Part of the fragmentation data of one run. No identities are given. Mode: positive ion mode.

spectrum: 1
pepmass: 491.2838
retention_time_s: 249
mz: [123.078, 129.058, 156.074, 163.108, 175.108, 181.122, 191.000, 194.046, 222.001, 227.062, 262.887, 279.173, 288.917, 299.200, 326.897, 332.222, 333.163, 356.912, 383.184, 424.893, 427.880, 455.102, 469.169, 471.292, 473.893, 489.315, 489.770, 491.283]
i: [825, 539, 524, 841, 571, 619, 698, 603, 730, 635, 666, 746, 571, 730, 746, 714, 619, 698, 714, 746, 936, 571, 539, 603, 746, 587, 762, 1000]

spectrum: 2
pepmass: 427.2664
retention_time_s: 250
mz: [175.127, 222.126, 222.996, 231.138, 234.107, 247.065, 251.118, 258.130, 274.138, 279.187, 291.199, 311.192, 324.146, 328.893, 362.829, 384.182, 385.174, 387.219, 388.831, 410.183, 411.369, 412.864, 424.265, 425.230, 425.289, 425.332, 425.709, 427.266]
i: [249, 185, 164, 185, 201, 233, 233, 228, 196, 222, 180, 259, 201, 175, 238, 143, 159, 143, 159, 180, 164, 206, 148, 243, 550, 217, 307, 1000]

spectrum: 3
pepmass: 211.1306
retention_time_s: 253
mz: [124.123, 125.979, 133.103, 138.959, 169.090, 176.147, 179.137, 180.814, 195.148, 199.060, 206.165, 209.114, 211.131]
i: [128, 461, 359, 342, 145, 333, 145, 231, 282, 333, 299, 1000, 393]

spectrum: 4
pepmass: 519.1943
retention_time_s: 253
mz: [130.066, 145.011, 241.148, 246.078, 251.083, 254.176, 256.967, 273.091, 282.860, 286.177, 291.083, 328.125, 335.065, 341.096, 356.025, 368.316, 379.205, 422.905, 429.265, 445.258, 479.520, 480.506, 498.493, 500.285, 507.500, 517.136, 517.281, 519.195]
i: [125, 131, 145, 134, 178, 113, 140, 151, 136, 122, 125, 119, 140, 140, 122, 160, 125, 122, 154, 128, 157, 128, 202, 116, 113, 113, 234, 1000]

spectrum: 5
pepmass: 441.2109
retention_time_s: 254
mz: [76.895, 163.070, 226.945, 227.131, 236.078, 236.981, 240.095, 260.151, 267.167, 274.956, 302.165, 303.235, 307.363, 323.183, 357.172, 359.251, 371.010, 393.069, 393.373, 400.148, 407.206, 411.191, 422.115, 424.269, 436.715, 439.160, 439.265, 441.207]
i: [47, 57, 43, 92, 90, 65, 63, 100, 71, 39, 76, 71, 49, 57, 61, 76, 63, 78, 92, 37, 76, 112, 75, 69, 35, 51, 110, 1000]

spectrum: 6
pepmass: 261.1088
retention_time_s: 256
mz: [132.110, 162.943, 168.108, 198.185, 207.210, 213.787, 220.956, 238.980, 243.234, 245.151, 259.202, 261.110]
i: [110, 110, 64, 108, 94, 62, 85, 85, 124, 103, 97, 1000]

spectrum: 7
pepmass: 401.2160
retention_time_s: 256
mz: [103.042, 133.979, 144.987, 157.087, 164.119, 204.076, 212.843, 213.145, 241.114, 261.032, 262.113, 267.177, 272.096, 273.180, 285.104, 285.185, 289.192, 290.137, 290.208, 314.713, 356.270, 381.157, 383.196, 383.251, 384.268, 398.819, 399.225, 401.214]
i: [245, 623, 469, 500, 204, 612, 163, 316, 388, 194, 316, 561, 469, 265, 388, 531, 367, 428, 347, 204, 316, 459, 265, 347, 377, 337, 133, 1000]

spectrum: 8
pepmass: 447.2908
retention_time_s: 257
mz: [157.115, 184.076, 225.096, 227.149, 246.146, 263.190, 275.131, 293.213, 293.294, 305.147, 318.186, 319.181, 367.655, 387.247, 391.212, 399.296, 407.210, 409.124, 409.204, 409.301, 420.677, 427.271, 430.230, 431.213, 433.208, 445.077, 445.219, 447.295]
i: [186, 195, 159, 259, 164, 123, 191, 132, 241, 182, 186, 177, 236, 209, 146, 127, 146, 236, 146, 173, 209, 168, 146, 146, 291, 141, 295, 1000]

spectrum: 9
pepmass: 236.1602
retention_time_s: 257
mz: [107.085, 107.967, 157.070, 159.117, 164.114, 197.024, 201.064, 215.055, 217.106, 221.121]
i: [934, 733, 689, 511, 733, 889, 622, 1000, 911, 867]

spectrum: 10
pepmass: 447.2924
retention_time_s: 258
mz: [111.043, 121.064, 127.076, 137.123, 145.100, 155.063, 160.090, 178.062, 233.069, 245.142, 252.014, 261.060, 290.937, 291.185, 307.785, 353.020, 367.213, 377.065, 386.233, 389.191, 399.109, 408.331, 426.325, 430.255, 433.202, 434.232, 445.277, 447.295]
i: [137, 150, 120, 117, 163, 137, 153, 130, 157, 120, 93, 103, 107, 130, 180, 83, 107, 137, 127, 117, 87, 97, 97, 147, 287, 137, 297, 1000]

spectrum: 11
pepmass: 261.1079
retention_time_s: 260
mz: [103.105, 113.063, 121.044, 145.150, 168.147, 197.113, 205.078, 216.995, 231.105, 242.076, 245.136, 247.970, 259.202, 261.109]
i: [124, 115, 32, 104, 115, 88, 93, 61, 126, 68, 122, 63, 99, 1000]

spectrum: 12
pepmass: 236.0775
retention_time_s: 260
mz: [135.004, 137.070, 155.813, 174.987, 213.078, 234.153, 234.226, 236.081]
i: [537, 1000, 796, 593, 667, 185, 667, 889]

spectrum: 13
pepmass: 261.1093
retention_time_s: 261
mz: [109.084, 177.010, 189.162, 197.116, 205.123, 245.145, 247.091, 261.110]
i: [279, 246, 184, 156, 257, 196, 78, 1000]

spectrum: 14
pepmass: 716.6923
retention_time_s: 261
mz: [175.077, 185.981, 197.144, 221.130, 277.076, 293.123, 321.168, 341.185, 347.174, 351.105, 371.187, 397.160, 456.236, 512.310, 520.287, 538.337, 548.773, 557.775, 579.195, 603.954, 607.795, 654.157, 659.396, 670.352, 710.703, 711.011, 711.334, 716.694]
i: [555, 634, 485, 465, 406, 555, 673, 426, 485, 416, 465, 456, 495, 544, 436, 456, 446, 426, 436, 446, 446, 535, 426, 762, 465, 1000, 446, 564]

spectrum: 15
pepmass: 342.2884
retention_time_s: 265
mz: [121.077, 138.057, 138.102, 148.059, 148.095, 155.098, 196.926, 198.048, 205.129, 218.166, 248.102, 269.159, 271.210, 272.171, 284.231, 285.107, 299.149, 301.142, 307.181, 309.999, 312.200, 313.270, 323.323, 324.236, 325.215, 326.243, 340.193, 342.289]
i: [148, 141, 343, 162, 195, 159, 137, 144, 137, 155, 166, 134, 90, 170, 126, 65, 123, 90, 65, 137, 105, 130, 79, 144, 130, 141, 123, 1000]

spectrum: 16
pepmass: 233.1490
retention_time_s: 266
mz: [110.084, 150.129, 163.014, 169.015, 175.841, 187.120, 199.097, 201.132, 231.050, 231.156, 233.151]
i: [365, 390, 313, 398, 169, 313, 458, 491, 322, 424, 1000]

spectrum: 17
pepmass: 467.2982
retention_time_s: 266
mz: [93.071, 105.070, 123.078, 128.067, 134.071, 135.085, 155.071, 156.075, 157.097, 159.116, 163.009, 196.125, 199.105, 202.130, 258.002, 264.970, 284.839, 295.138, 319.167, 323.151, 337.240, 379.073, 412.145, 412.279, 428.301, 430.293, 449.303, 465.282]
i: [365, 730, 383, 417, 400, 400, 348, 400, 469, 339, 348, 365, 391, 356, 348, 339, 339, 426, 365, 365, 356, 443, 374, 1000, 391, 365, 348, 365]

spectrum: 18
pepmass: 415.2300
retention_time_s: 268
mz: [107.087, 112.913, 143.105, 153.090, 159.077, 166.096, 171.094, 173.073, 179.140, 227.122, 227.141, 228.152, 231.217, 243.164, 253.143, 267.239, 278.217, 295.200, 321.261, 359.153, 381.126, 381.215, 385.197, 393.062, 397.239, 399.217, 404.251, 415.226]
i: [221, 217, 164, 195, 173, 142, 164, 142, 195, 203, 181, 186, 212, 177, 168, 199, 168, 199, 212, 217, 168, 186, 248, 173, 164, 150, 195, 1000]

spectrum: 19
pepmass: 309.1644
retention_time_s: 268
mz: [109.066, 110.057, 134.064, 166.088, 169.038, 189.170, 206.117, 211.147, 213.040, 220.093, 229.754, 247.137, 262.307, 268.118, 269.244, 274.194, 286.073, 286.881, 289.100, 291.161, 291.199, 292.207, 303.155, 307.122, 307.206, 309.166]
i: [191, 275, 230, 303, 163, 214, 225, 270, 152, 96, 214, 242, 129, 225, 197, 253, 197, 185, 259, 129, 259, 163, 287, 298, 219, 1000]

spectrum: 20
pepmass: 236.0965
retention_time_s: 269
mz: [96.900, 105.121, 135.071, 155.106, 156.866, 159.077, 175.148, 184.115, 199.129, 217.162, 218.107, 219.134, 219.193, 234.156]
i: [630, 870, 1000, 889, 426, 870, 500, 796, 574, 926, 204, 574, 740, 463]

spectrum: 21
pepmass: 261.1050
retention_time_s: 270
mz: [80.906, 104.997, 153.023, 177.107, 196.084, 227.065, 227.110, 231.144, 233.076, 240.953, 245.070, 259.090, 261.107]
i: [142, 145, 116, 95, 156, 113, 92, 121, 58, 107, 23, 81, 1000]

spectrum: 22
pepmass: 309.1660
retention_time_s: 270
mz: [100.110, 141.993, 149.051, 163.144, 188.926, 236.100, 251.190, 258.885, 261.109, 262.110, 263.223, 271.062, 273.137, 289.073, 307.105, 307.157, 307.223, 309.169]
i: [119, 322, 237, 161, 93, 517, 339, 237, 305, 212, 305, 271, 305, 339, 237, 322, 313, 1000]

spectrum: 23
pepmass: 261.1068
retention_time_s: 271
mz: [95.084, 98.000, 142.993, 143.147, 147.132, 167.147, 179.110, 199.083, 221.006, 221.112, 229.784, 232.833, 233.130, 241.040, 241.148, 245.201, 261.106]
i: [161, 169, 161, 21, 112, 141, 260, 178, 141, 211, 215, 120, 141, 174, 157, 165, 1000]

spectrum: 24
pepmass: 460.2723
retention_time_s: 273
mz: [97.011, 145.071, 149.094, 194.118, 196.178, 210.188, 219.075, 239.075, 242.113, 257.024, 261.311, 265.832, 274.148, 277.135, 278.130, 293.209, 321.235, 339.268, 343.146, 356.254, 441.666, 446.157, 452.968, 457.243, 457.295, 458.193, 458.223, 458.266]
i: [577, 513, 615, 487, 423, 539, 461, 603, 564, 526, 410, 539, 410, 423, 500, 449, 1000, 461, 757, 423, 526, 513, 513, 526, 436, 449, 461, 692]

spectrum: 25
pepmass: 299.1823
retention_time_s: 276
mz: [107.050, 141.024, 146.135, 156.141, 163.149, 175.994, 191.105, 193.199, 209.093, 239.109, 239.232, 257.245, 270.270, 277.158, 280.225, 291.834, 297.169, 297.200, 297.226]
i: [487, 500, 654, 679, 410, 564, 564, 654, 398, 372, 641, 1000, 628, 308, 449, 77, 782, 231, 590]

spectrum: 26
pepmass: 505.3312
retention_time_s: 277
mz: [100.022, 123.036, 160.897, 209.116, 220.956, 227.281, 233.191, 243.304, 273.160, 304.119, 345.240, 355.275, 359.244, 360.221, 370.194, 374.330, 387.223, 422.251, 432.794, 438.239, 439.761, 444.704, 486.326, 488.769, 502.465, 503.275, 503.585, 505.335]
i: [138, 125, 151, 138, 135, 147, 119, 151, 115, 119, 112, 157, 151, 160, 138, 183, 141, 163, 135, 147, 115, 112, 122, 109, 119, 131, 138, 1000]

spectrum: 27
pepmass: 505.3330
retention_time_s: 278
mz: [250.173, 273.170, 278.144, 291.151, 295.036, 303.193, 305.162, 329.168, 352.344, 354.270, 367.812, 367.873, 381.219, 389.251, 397.180, 408.315, 437.439, 457.133, 471.310, 485.194, 485.593, 487.266, 490.518, 501.791, 502.255, 503.250, 503.353, 505.333]
i: [100, 96, 65, 65, 52, 65, 73, 98, 58, 73, 75, 60, 58, 71, 52, 50, 58, 69, 62, 52, 48, 83, 40, 50, 92, 88, 40, 1000]

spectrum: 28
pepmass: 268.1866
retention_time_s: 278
mz: [93.054, 94.006, 115.072, 119.090, 121.139, 134.992, 153.124, 155.071, 155.108, 163.065, 211.211, 225.060, 231.202, 233.161, 233.185, 250.185, 250.213, 251.199, 266.157, 268.187]
i: [438, 404, 377, 421, 149, 263, 333, 404, 307, 272, 324, 518, 324, 324, 360, 298, 404, 386, 228, 1000]

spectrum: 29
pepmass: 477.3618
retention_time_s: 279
mz: [82.017, 112.081, 152.939, 155.182, 156.096, 238.144, 250.176, 251.133, 251.182, 252.175, 264.115, 285.101, 295.877, 303.159, 311.038, 325.254, 339.268, 344.372, 352.934, 353.222, 437.344, 439.340, 457.236, 460.335, 474.929, 475.224, 475.281, 475.333]
i: [177, 129, 100, 148, 158, 124, 1000, 172, 416, 124, 148, 129, 144, 211, 115, 206, 201, 167, 239, 158, 163, 201, 153, 182, 273, 144, 177, 239]

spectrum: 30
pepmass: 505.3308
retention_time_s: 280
mz: [133.084, 223.133, 248.180, 251.187, 268.050, 277.142, 278.134, 279.799, 289.137, 303.228, 307.202, 325.111, 346.280, 353.170, 359.006, 369.949, 372.196, 374.210, 381.266, 411.184, 442.311, 464.735, 474.257, 487.266, 490.315, 498.778, 503.290, 505.332]
i: [106, 110, 123, 86, 113, 113, 156, 153, 110, 110, 83, 120, 123, 116, 113, 163, 176, 206, 143, 120, 163, 153, 163, 103, 96, 252, 113, 1000]

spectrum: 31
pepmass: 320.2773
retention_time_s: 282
mz: [93.061, 95.088, 120.063, 125.107, 135.078, 157.812, 190.923, 219.220, 237.076, 249.216, 250.179, 263.123, 263.191, 266.244, 269.704, 275.207, 285.255, 299.180, 300.075, 300.279, 302.182, 302.266, 303.218, 303.267, 317.207, 318.293, 320.279]
i: [193, 238, 193, 54, 203, 178, 213, 173, 193, 193, 193, 134, 188, 168, 119, 183, 218, 144, 114, 168, 282, 505, 322, 178, 163, 168, 1000]

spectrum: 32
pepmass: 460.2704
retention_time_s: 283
mz: [99.041, 109.063, 161.155, 196.176, 221.116, 226.148, 268.183, 288.163, 305.238, 317.122, 318.062, 319.216, 321.245, 324.259, 346.165, 399.213, 431.222, 440.245, 442.254, 445.212, 445.241, 448.919, 457.244, 458.168, 458.246, 458.273, 458.280, 458.317]
i: [396, 354, 121, 336, 328, 284, 354, 388, 284, 345, 224, 388, 431, 293, 267, 267, 250, 310, 233, 207, 138, 103, 259, 241, 1000, 310, 422, 448]

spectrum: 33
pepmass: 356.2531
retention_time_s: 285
mz: [107.085, 109.940, 113.063, 114.054, 115.083, 139.118, 156.114, 159.077, 160.090, 163.144, 181.154, 220.941, 252.213, 256.224, 268.301, 278.230, 312.257, 314.265, 321.228, 322.111, 337.240, 339.231, 340.225, 341.240, 348.889, 353.223, 354.241, 354.305]
i: [126, 121, 141, 126, 121, 155, 109, 126, 164, 106, 101, 112, 115, 126, 95, 101, 101, 112, 124, 112, 132, 1000, 299, 95, 109, 138, 241, 95]

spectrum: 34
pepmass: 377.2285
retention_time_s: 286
mz: [147.116, 161.051, 169.121, 183.010, 208.127, 248.039, 305.889, 307.150, 356.285, 361.201, 362.204, 363.223, 375.206, 375.274, 377.227]
i: [467, 841, 299, 402, 421, 355, 374, 365, 271, 271, 365, 327, 551, 234, 1000]

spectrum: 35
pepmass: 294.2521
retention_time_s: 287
mz: [95.059, 98.079, 110.070, 112.088, 123.036, 131.099, 195.220, 216.933, 235.085, 237.211, 252.153, 261.093, 277.198, 278.220, 292.184, 294.252]
i: [297, 164, 182, 109, 85, 221, 148, 52, 142, 97, 64, 70, 76, 85, 55, 1000]

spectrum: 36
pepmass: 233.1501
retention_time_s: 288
mz: [108.999, 127.910, 135.078, 175.092, 191.125, 194.090, 200.125, 201.127, 209.145, 231.078, 231.135, 233.150]
i: [369, 378, 396, 406, 955, 135, 414, 441, 496, 487, 459, 1000]

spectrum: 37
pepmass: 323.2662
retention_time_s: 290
mz: [92.948, 117.064, 123.160, 135.057, 135.078, 165.084, 167.070, 183.063, 198.802, 211.060, 219.087, 241.238, 262.216, 262.994, 263.218, 264.227, 265.233, 272.181, 298.003, 298.038, 308.120, 309.239, 309.267, 321.186, 321.216, 321.275, 321.302, 323.266]
i: [133, 109, 70, 92, 138, 121, 109, 85, 123, 121, 138, 80, 1000, 85, 184, 104, 104, 68, 128, 94, 116, 126, 82, 101, 126, 97, 140, 961]

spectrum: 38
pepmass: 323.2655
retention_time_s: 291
mz: [105.992, 129.017, 130.032, 133.008, 135.050, 148.835, 157.090, 179.100, 189.025, 212.793, 240.072, 243.149, 262.215, 263.215, 264.239, 272.165, 280.165, 280.225, 285.279, 288.728, 305.214, 321.200, 321.247, 323.266]
i: [16, 94, 160, 110, 116, 198, 107, 122, 129, 91, 16, 91, 633, 81, 154, 107, 122, 151, 125, 34, 160, 81, 154, 1000]

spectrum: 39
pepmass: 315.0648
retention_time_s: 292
mz: [121.093, 146.060, 167.113, 167.139, 178.163, 196.114, 197.195, 203.888, 245.077, 249.223, 257.117, 273.019, 277.212, 295.132, 295.211, 295.908, 298.279, 312.183, 312.215, 313.177, 313.253, 313.292, 315.068]
i: [120, 117, 78, 159, 114, 78, 165, 87, 108, 120, 105, 144, 114, 75, 141, 63, 135, 147, 39, 120, 144, 117, 1000]

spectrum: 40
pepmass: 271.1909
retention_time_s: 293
mz: [94.943, 118.055, 121.104, 125.069, 137.130, 137.151, 155.146, 179.108, 197.125, 208.199, 211.197, 229.221, 233.225, 251.187, 251.957, 254.205, 256.199, 269.175, 271.193]
i: [417, 485, 495, 592, 427, 359, 864, 359, 408, 369, 398, 350, 359, 78, 359, 291, 330, 388, 1000]

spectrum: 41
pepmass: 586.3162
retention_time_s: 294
mz: [127.038, 149.044, 209.053, 237.104, 245.071, 245.142, 261.128, 268.976, 287.141, 291.267, 295.227, 297.131, 299.115, 310.273, 321.871, 346.651, 393.239, 397.154, 398.867, 481.191, 540.251, 551.018, 551.060, 582.947, 583.269, 583.846, 584.343, 586.324]
i: [242, 179, 237, 271, 227, 275, 232, 213, 198, 217, 179, 290, 203, 184, 184, 222, 198, 222, 203, 188, 193, 232, 300, 213, 222, 198, 304, 1000]

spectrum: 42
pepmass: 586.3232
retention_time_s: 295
mz: [112.126, 133.082, 162.076, 163.959, 171.138, 209.053, 216.825, 222.114, 241.133, 249.075, 270.159, 319.185, 371.245, 411.083, 452.266, 453.290, 506.246, 528.303, 545.360, 549.295, 560.538, 566.135, 570.344, 582.947, 583.292, 583.836, 584.326, 586.320]
i: [217, 171, 180, 189, 392, 207, 198, 171, 212, 171, 171, 244, 171, 175, 175, 171, 166, 166, 189, 198, 171, 226, 253, 203, 300, 230, 180, 1000]

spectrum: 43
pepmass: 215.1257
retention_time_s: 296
mz: [78.907, 105.055, 137.098, 178.134, 185.788, 195.138, 197.152, 213.206]
i: [1000, 943, 660, 717, 509, 924, 906, 509]

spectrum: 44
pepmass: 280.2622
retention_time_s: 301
mz: [117.075, 138.116, 147.113, 149.031, 149.131, 153.163, 159.054, 167.108, 201.034, 201.166, 206.054, 211.127, 223.133, 224.034, 224.124, 235.189, 243.143, 248.233, 250.240, 260.145, 260.248, 262.252, 263.239, 265.170, 278.173, 278.236, 280.266]
i: [146, 166, 143, 149, 104, 29, 114, 146, 107, 81, 104, 117, 101, 104, 140, 166, 130, 104, 169, 169, 156, 127, 140, 104, 65, 143, 1000]

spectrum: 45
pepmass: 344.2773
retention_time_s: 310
mz: [127.161, 153.092, 183.176, 225.168, 233.149, 240.234, 255.177, 258.837, 277.141, 279.093, 285.196, 285.265, 286.200, 287.205, 291.137, 325.258, 325.290, 326.231, 327.206, 329.005, 336.236, 342.259, 344.280]
i: [104, 65, 62, 88, 192, 142, 94, 79, 98, 121, 137, 83, 58, 94, 69, 119, 96, 92, 42, 40, 60, 44, 1000]

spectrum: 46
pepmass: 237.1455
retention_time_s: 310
mz: [95.051, 115.957, 149.128, 193.129, 197.147, 219.122, 235.138, 237.147]
i: [185, 181, 163, 172, 176, 203, 300, 1000]

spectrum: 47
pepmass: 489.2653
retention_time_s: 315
mz: [171.136, 172.147, 243.111, 269.139, 271.125, 275.081, 304.737, 339.807, 350.832, 371.221, 371.689, 373.140, 417.206, 419.156, 423.232, 456.767, 457.269, 467.291, 469.268, 470.338, 478.775, 486.255, 486.296, 487.260, 487.326, 489.265]
i: [42, 44, 34, 41, 34, 35, 47, 52, 30, 29, 27, 28, 30, 32, 28, 45, 24, 29, 37, 31, 31, 32, 38, 28, 27, 1000]

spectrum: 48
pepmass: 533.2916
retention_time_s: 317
mz: [171.135, 191.101, 200.117, 230.138, 235.101, 249.178, 260.161, 311.160, 343.191, 352.280, 369.941, 374.295, 375.266, 381.705, 413.289, 429.273, 466.178, 475.454, 477.265, 487.331, 495.316, 497.334, 508.326, 522.304, 530.373, 530.799, 531.375, 533.290]
i: [110, 100, 85, 110, 113, 95, 125, 78, 80, 128, 95, 83, 115, 90, 83, 108, 90, 88, 93, 100, 90, 133, 110, 93, 105, 120, 85, 1000]

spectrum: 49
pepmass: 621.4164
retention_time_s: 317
mz: [137.093, 284.218, 299.263, 323.262, 331.230, 331.306, 333.203, 340.079, 357.281, 381.266, 411.220, 420.882, 437.198, 466.019, 478.658, 485.111, 491.074, 539.363, 554.190, 555.282, 560.981, 575.288, 576.559, 578.965, 597.267, 616.546, 618.396, 621.419]
i: [73, 77, 64, 66, 84, 56, 60, 75, 79, 92, 60, 71, 60, 88, 60, 75, 84, 73, 60, 68, 86, 66, 116, 64, 103, 58, 69, 1000]

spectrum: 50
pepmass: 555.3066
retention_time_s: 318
mz: [110.063, 134.974, 223.091, 260.781, 262.114, 268.125, 268.174, 283.148, 315.197, 341.174, 345.263, 383.223, 429.005, 448.140, 480.231, 486.853, 487.182, 523.757, 533.964, 535.331, 535.635, 538.799, 539.354, 545.514, 552.823, 553.297, 553.348, 555.305]
i: [589, 554, 1000, 500, 500, 661, 661, 589, 821, 643, 661, 679, 571, 536, 571, 1000, 536, 536, 768, 571, 500, 679, 643, 732, 768, 875, 1000, 875]

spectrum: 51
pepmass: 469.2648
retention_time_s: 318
mz: [109.026, 171.141, 191.074, 203.099, 217.059, 235.089, 247.238, 267.161, 269.215, 273.174, 290.140, 302.868, 311.147, 331.867, 352.284, 360.071, 361.696, 401.035, 403.736, 417.195, 424.020, 462.357, 466.935, 467.258, 467.338, 467.369, 467.746, 469.269]
i: [190, 150, 142, 138, 174, 146, 158, 150, 115, 126, 126, 142, 123, 217, 213, 130, 130, 119, 126, 186, 166, 130, 233, 320, 126, 134, 142, 1000]

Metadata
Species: Homo sapiens
Instrument: maXis
Preparation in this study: Skin swabs extracted in 50% ethanol, analysed by LC-MS/MS on a Bruker maXis qTOF.
Material: facial skin swab
Time: day 10
Project: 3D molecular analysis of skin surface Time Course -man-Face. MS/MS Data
